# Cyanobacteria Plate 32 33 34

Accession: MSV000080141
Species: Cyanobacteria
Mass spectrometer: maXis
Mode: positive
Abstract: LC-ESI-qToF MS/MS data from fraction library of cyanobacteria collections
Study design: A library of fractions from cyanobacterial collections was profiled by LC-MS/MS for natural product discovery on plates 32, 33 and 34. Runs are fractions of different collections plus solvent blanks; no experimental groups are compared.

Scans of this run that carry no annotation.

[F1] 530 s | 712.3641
mass/charge;rel. int.
117.0899;8
173.1201;6
183.2129;7
197.0355;7
209.1161;5
240.0809;5
247.1311;5
258.1579;6
271.2600;10
289.1430;5
305.2143;7
323.2010;6
346.2758;5
347.2347;5
358.1889;7
359.1755;10
373.2364;5
422.2550;5
430.2922;8
505.4175;5
582.4085;5
582.4597;6
593.3096;5
596.4022;7
614.4312;9
616.4246;7
646.4020;7
648.4216;30
649.4171;24
650.4289;7
697.5335;6
709.4178;6
710.4398;7
712.3658;100

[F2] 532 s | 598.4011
mass/charge;rel. int.
97.0642;2
109.1016;2
145.0993;2
161.1306;2
209.1338;3
217.1257;2
219.1469;39
220.1520;3
237.1562;16
238.1411;38
239.1448;7
240.1436;1
241.1324;1
253.1410;2
343.1747;2
347.2162;1
358.1931;2
359.1746;3
361.2687;2
377.1862;6
378.1812;2
379.1818;1
384.2303;2
402.2357;1
411.2973;1
536.2572;1
560.4608;1
577.4260;3
595.2759;5
595.4091;1
595.4437;2
595.5521;2
596.2845;2
596.3892;1
596.5768;2
598.4011;100

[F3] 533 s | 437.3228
mass/charge;rel. int.
171.1173;3
177.1091;3
195.1248;3
223.1143;5
233.1559;3
367.1897;3
437.3225;100

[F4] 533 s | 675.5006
mass/charge;rel. int.
105.0707;3
141.0538;7
157.1235;3
171.1142;3
311.1511;3
315.1933;3
329.1537;4
347.2254;4
400.2381;3
471.3060;4
672.4091;4
673.3934;5
675.5016;100

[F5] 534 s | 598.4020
mass/charge;rel. int.
117.0701;2
119.0845;1
141.0526;2
149.1328;2
155.0792;2
157.1009;1
167.1058;2
183.2087;2
211.1478;1
219.0936;1
219.1469;36
220.1292;4
220.1503;11
237.1552;8
238.1418;23
239.1448;4
240.1462;1
259.1136;2
264.1800;2
299.1924;1
358.1871;2
359.1773;2
377.1873;2
384.2332;1
395.2739;2
402.2423;2
462.2252;2
595.2781;4
595.3695;1
596.4551;2
598.4011;100

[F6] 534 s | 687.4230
mass/charge;rel. int.
117.0898;4
119.0923;3
137.0551;4
155.1530;3
156.1398;4
157.1223;5
159.1148;8
185.1346;5
186.1206;3
255.2158;3
288.0680;3
295.1798;4
309.2430;4
323.1968;4
341.2056;6
347.2217;3
369.2046;100
369.2507;6
370.2021;18
371.2134;9
378.2324;4
387.2089;5
390.2078;8
405.2683;4
419.2774;4
666.4688;4
668.4388;4
669.4007;4
684.4438;5
685.4197;5
685.5098;8
687.4208;83

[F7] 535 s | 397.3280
mass/charge;rel. int.
172.1144;13
174.9924;6
271.1542;5
296.2888;5
352.1838;6
397.3288;100

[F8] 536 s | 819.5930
mass/charge;rel. int.
108.0851;3
109.0980;3
133.0854;3
156.1377;7
161.1149;4
172.1174;3
175.1352;2
200.1644;100
201.1689;14
233.1885;4
275.1773;2
277.2141;3
284.7092;2
307.2308;4
309.2447;4
331.1935;2
347.2292;3
349.2752;3
439.1360;6
440.1289;4
441.1350;7
509.2831;4
609.4474;3
801.4780;2
802.5665;8
803.5701;3
804.5709;2
816.5029;4
816.6252;3
817.4897;5
819.5936;32

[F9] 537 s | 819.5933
mass/charge;rel. int.
144.1058;2
145.1010;2
156.1384;6
200.1649;100
201.1685;21
233.1916;3
275.1756;2
309.2395;4
802.5668;7
803.5700;4
817.4882;4
819.5944;21

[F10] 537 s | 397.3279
mass/charge;rel. int.
107.0830;8
132.9950;8
170.9962;6
172.1140;10
296.2965;13
313.1687;10
351.1837;5
397.3289;100

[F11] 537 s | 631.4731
mass/charge;rel. int.
133.1056;4
141.0561;8
160.1189;7
339.2360;7
343.2162;4
347.2228;5
471.1845;4
485.1877;4
498.2033;14
499.2124;12
500.2174;20
532.2496;4
547.2470;4
611.3928;5
628.3891;5
628.5348;6
629.4349;9
631.4772;100

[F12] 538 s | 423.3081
mass/charge;rel. int.
195.1230;11
405.3516;5
423.3071;100

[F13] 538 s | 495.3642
mass/charge;rel. int.
105.0686;4
119.0841;5
131.0842;6
155.0981;4
198.1462;6
217.1162;4
242.2083;4
243.2145;9
317.2787;7
391.3192;6
475.3433;5
476.3599;5
493.3276;7
495.3653;100

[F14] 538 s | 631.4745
mass/charge;rel. int.
117.0886;3
129.0704;5
133.1031;4
135.0800;3
153.0868;4
161.1306;3
169.0898;3
171.1125;5
185.0879;3
188.0517;5
188.1069;3
191.1465;3
197.0941;3
218.1212;3
283.1666;4
305.1743;4
347.2221;4
375.2108;3
497.1953;3
498.2008;9
499.2034;4
500.2164;5
613.1719;3
615.3861;3
629.4042;4
629.4466;4
631.4749;100

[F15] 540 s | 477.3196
mass/charge;rel. int.
145.1003;9
149.0659;5
195.1214;6
239.1514;7
253.1694;5
309.2778;100
310.2822;31
457.3784;5
459.3630;11
460.3639;10
463.3990;10
475.3584;8
477.3198;100

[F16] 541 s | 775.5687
mass/charge;rel. int.
144.1019;2
156.1391;4
200.1650;100
201.1677;11
758.5406;8
759.5440;5
775.5686;18

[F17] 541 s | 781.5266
mass/charge;rel. int.
119.0824;2
133.0886;1
137.0573;1
175.1343;2
200.1641;8
201.1673;5
202.1725;2
203.1410;1
219.1600;2
247.1645;2
249.1853;2
275.1659;2
293.1655;2
303.2290;2
309.2904;1
317.2544;2
318.2079;1
347.2237;2
354.2180;1
405.2641;2
593.3317;2
605.4097;2
607.3802;2
665.4381;2
760.5513;2
761.5389;2
763.4968;2
765.5192;2
777.5665;4
778.4230;1
778.4788;1
778.5689;5
779.4628;2
779.5666;5
779.6560;1
781.5262;100

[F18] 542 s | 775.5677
mass/charge;rel. int.
156.1379;8
200.1653;100
201.1675;9
233.1882;3
758.5459;7
759.5485;7
775.5668;26

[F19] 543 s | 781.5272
mass/charge;rel. int.
105.0710;3
117.0910;4
136.0813;3
137.0888;3
172.1101;4
173.1166;6
200.1635;7
201.1691;4
275.1630;3
282.1647;3
293.2032;4
299.1947;4
313.2724;3
315.1667;3
319.1920;2
385.1749;3
405.2651;10
406.2623;6
476.2691;4
491.2914;3
563.3741;3
605.3897;3
652.3491;3
760.5479;3
777.4543;3
777.5757;5
778.4724;5
778.5697;8
779.4772;6
779.5629;4
779.8392;3
781.5251;100

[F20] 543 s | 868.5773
mass/charge;rel. int.
115.0747;5
133.0642;5
141.0535;5
147.0997;5
161.0982;6
163.1115;8
173.1180;4
175.0947;7
175.1310;10
191.1057;4
201.0924;5
205.1261;5
215.1452;5
217.1625;9
219.1040;5
219.1749;8
247.1320;4
249.1502;10
250.1476;5
259.1688;100
260.1714;21
291.2157;8
303.1962;7
305.2110;22
306.2127;5
319.1919;5
335.2452;5
667.4105;5
692.4022;4
825.5562;4
833.5358;6
865.5247;7
865.6261;13
866.5556;5
866.6251;10
868.5776;60

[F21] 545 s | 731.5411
mass/charge;rel. int.
156.1385;6
200.1646;100
201.1670;15
233.1884;2
714.5142;12
715.5192;6
716.5176;2
731.5424;25

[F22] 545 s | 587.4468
mass/charge;rel. int.
119.0865;3
137.0578;3
141.0556;6
143.0847;3
143.1197;3
145.1019;5
294.1175;3
310.3110;4
383.2776;3
397.1857;3
439.2980;3
510.3856;4
512.3837;3
529.3923;4
552.4520;3
585.4319;8
587.4500;100

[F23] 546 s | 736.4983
mass/charge;rel. int.
156.1385;1
200.1647;11
201.1678;6
202.1696;1
233.1909;1
563.3531;1
715.5167;1
716.5204;1
732.5450;3
733.5471;2
734.5480;1
736.4990;100

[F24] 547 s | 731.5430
mass/charge;rel. int.
156.1388;4
200.1654;100
201.1682;10
233.1885;2
714.5147;11
715.5170;5
731.5423;22

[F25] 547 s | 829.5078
mass/charge;rel. int.
117.0910;4
161.0961;6
173.1167;6
175.1349;4
201.1256;4
233.1781;5
249.1461;5
255.1189;4
259.1696;14
260.1721;7
305.2152;4
315.1481;5
315.1942;4
347.2211;19
373.1863;4
387.2502;6
427.1578;5
431.2753;8
448.2767;5
475.3033;4
491.2980;4
493.2844;5
505.2808;4
623.3811;7
687.3745;5
753.4552;6
754.4598;8
781.4873;7
782.4902;5
796.5084;34
797.5118;18
798.5171;5
825.5561;15
826.5604;12
827.4869;22
829.5093;100

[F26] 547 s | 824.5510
mass/charge;rel. int.
101.0619;4
131.0918;4
133.0862;4
155.0768;4
161.0953;7
161.1159;4
171.1144;4
203.1071;11
205.1191;4
217.1583;4
219.1741;9
247.1682;5
248.1812;4
249.1488;13
250.1505;4
259.1693;100
260.1726;14
261.1734;8
275.1651;6
304.2051;6
305.2121;12
306.2135;6
309.2434;5
425.2456;4
475.2982;4
611.4687;4
687.3723;4
697.3466;6
701.3752;5
796.5082;11
821.4890;5
821.5347;8
821.5974;11
822.5502;7
822.6082;7
824.5506;75

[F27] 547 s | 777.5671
mass/charge;rel. int.
117.0923;8
141.0522;5
144.0917;8
145.1023;9
147.0798;5
155.0881;7
156.1429;5
159.1404;4
163.0400;6
165.0907;6
172.1119;4
200.1648;68
201.1671;9
208.1339;4
215.1457;4
233.1827;7
259.1735;5
260.1804;6
265.2490;5
288.1712;6
333.2427;4
337.1790;6
359.1854;7
401.2880;5
445.2921;5
508.2641;4
660.4850;6
758.5293;9
759.5470;4
774.4972;9
775.4551;18
775.5687;21
777.5681;100

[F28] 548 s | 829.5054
mass/charge;rel. int.
117.0908;9
147.0977;5
163.1121;6
201.0945;6
213.1286;8
217.1622;7
228.1461;6
253.1697;6
255.1216;8
259.1666;12
299.1984;6
301.0881;8
304.2029;6
315.1368;6
315.1918;6
316.1975;6
329.1579;6
347.2199;14
360.2232;7
373.1883;7
387.2012;7
387.2513;11
404.2132;7
432.2764;8
623.3749;51
624.3758;28
625.3884;8
753.4463;7
754.4612;7
796.5107;33
797.5085;17
798.5051;7
825.5459;9
826.5566;12
827.4917;32
829.5024;100

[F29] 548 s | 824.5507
mass/charge;rel. int.
121.0668;9
131.0689;13
173.1118;10
175.0956;24
177.1142;9
181.1214;10
206.1021;9
219.1222;8
219.1732;9
220.1269;9
233.1886;10
249.1507;17
250.1626;8
259.1690;100
260.1735;16
275.2014;12
291.1588;11
292.1873;8
305.2112;15
306.2106;9
307.2267;10
309.2412;11
319.2182;10
401.1308;9
408.2850;8
427.3087;16
451.3022;13
471.3332;9
495.3289;20
515.3600;13
623.3796;38
796.5051;9
821.5969;24
822.5283;18
822.5950;15
824.5505;74

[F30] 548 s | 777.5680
mass/charge;rel. int.
117.0903;10
119.0865;6
141.0560;5
156.1362;6
159.1202;6
175.1342;7
200.1634;57
201.1674;13
233.1822;6
247.1645;6
303.2137;6
307.1599;5
317.2144;4
317.2569;5
349.2108;5
366.1625;5
400.0243;6
402.2559;8
457.2627;5
593.4019;5
646.3789;7
758.5299;10
759.5482;5
773.4433;5
773.5040;8
773.6043;8
774.5064;5
775.4745;23
775.5630;18
777.5668;100

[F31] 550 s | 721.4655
mass/charge;rel. int.
115.0752;6
117.0890;5
131.0913;6
172.1047;9
173.1127;9
185.1213;5
249.1468;8
272.1621;5
337.1983;8
347.2230;10
369.2171;7
373.2286;5
389.2437;7
405.2529;8
527.3859;5
704.3929;5
718.3870;6
718.4267;7
719.3999;6
719.4420;10
719.5148;14
721.4622;100

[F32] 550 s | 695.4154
mass/charge;rel. int.
135.0767;4
139.1115;3
147.1146;3
156.1410;5
159.1209;5
175.1331;4
192.1158;3
219.1635;5
221.1385;3
222.2022;5
257.1271;4
259.1684;3
282.1643;3
369.2573;5
371.2620;3
395.2798;3
397.2934;6
407.2010;4
419.2432;3
422.2784;3
489.2848;4
490.2858;5
492.3628;4
524.3015;4
563.3862;4
661.4275;4
676.4562;3
692.4706;100
693.4061;5
693.4737;79

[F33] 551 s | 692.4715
mass/charge;rel. int.
105.0734;1
137.0642;1
139.1094;1
141.0526;1
144.1003;1
156.1392;2
157.1422;1
173.1378;1
197.1017;1
198.1511;1
200.1639;6
201.1676;4
202.1708;1
257.1270;1
266.1687;1
299.1923;1
326.1934;1
369.2120;1
370.2061;1
374.2226;1
387.2119;1
394.2728;1
423.2735;1
493.3076;1
519.3299;1
614.4685;1
651.4525;1
671.4874;1
672.4880;2
673.4882;1
688.5126;1
689.5164;3
690.2917;1
690.4406;1
690.5204;2
692.4712;100

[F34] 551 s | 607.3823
mass/charge;rel. int.
109.1027;3
117.0724;3
141.0559;8
144.0954;3
151.1120;3
157.0989;4
163.0359;3
179.1414;3
184.0672;4
217.1189;3
239.1171;3
285.1807;3
331.1647;3
351.1377;3
369.2582;3
377.2055;4
398.2990;3
399.3040;3
419.2798;6
420.2837;8
523.3625;4
550.2582;4
586.3680;3
586.4869;4
588.4592;3
589.3828;3
604.4345;4
605.4086;7
607.3808;100

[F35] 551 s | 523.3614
mass/charge;rel. int.
221.1369;9
264.2688;11
270.3140;13
484.3482;6
507.4222;8
521.3243;8
523.3597;100

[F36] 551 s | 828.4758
mass/charge;rel. int.
141.0535;11
153.0525;15
161.0965;10
173.1199;8
175.1353;20
181.0464;15
191.1048;10
209.1187;22
219.1012;9
219.1614;23
234.1888;12
237.1129;47
238.1213;8
275.1577;11
281.1309;9
285.2162;10
293.1695;16
309.2333;12
313.2701;10
337.2052;10
338.2094;13
469.3791;10
491.3149;13
495.3555;9
515.3600;8
523.3556;9
621.4268;10
623.3750;74
624.3868;26
772.5073;10
773.4492;10
796.5216;13
824.5536;39
825.5551;28
826.5742;16
828.4753;100

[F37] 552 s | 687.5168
mass/charge;rel. int.
156.1384;5
200.1651;100
201.1679;9
670.4887;18
671.4944;8
672.4941;2
687.5163;17

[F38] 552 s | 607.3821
mass/charge;rel. int.
133.0992;3
172.1009;3
211.0935;5
299.1932;3
347.2119;4
351.1458;10
379.2014;4
419.2778;7
463.2077;4
550.2605;5
551.2534;4
575.2339;3
604.4371;4
605.4077;6
607.3799;100

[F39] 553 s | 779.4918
mass/charge;rel. int.
131.0713;42
133.0865;13
145.0688;10
165.0917;14
172.1155;12
175.0974;39
179.1092;17
195.1193;10
200.1633;30
206.1037;64
217.1595;10
233.1898;16
247.1685;23
247.2056;33
259.1687;13
271.1524;17
275.1984;10
277.2165;23
291.1585;10
319.2257;17
359.2133;12
363.2522;28
380.1913;17
383.2818;14
405.2617;11
407.2777;88
408.2809;19
427.3005;23
451.3058;100
452.3085;20
471.3354;61
472.3388;26
579.3463;44
777.4661;15
777.5623;47
779.4904;63

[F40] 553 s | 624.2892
mass/charge;rel. int.
141.0597;6
237.1707;6
249.1813;6
269.9354;6
287.9477;6
331.9585;5
337.1938;5
353.2441;7
411.9798;6
415.9698;6
435.2168;6
450.2382;5
451.2443;9
455.9912;5
463.2095;20
464.2166;8
475.9956;5
477.2316;12
477.9874;6
478.2339;10
518.2240;6
521.2333;5
533.2629;5
535.2328;8
536.2450;6
540.0051;7
545.2570;7
550.2572;64
551.2596;34
552.2607;7
596.2866;6
605.2628;7
609.4926;5
621.4048;6
622.0297;72
624.2875;100
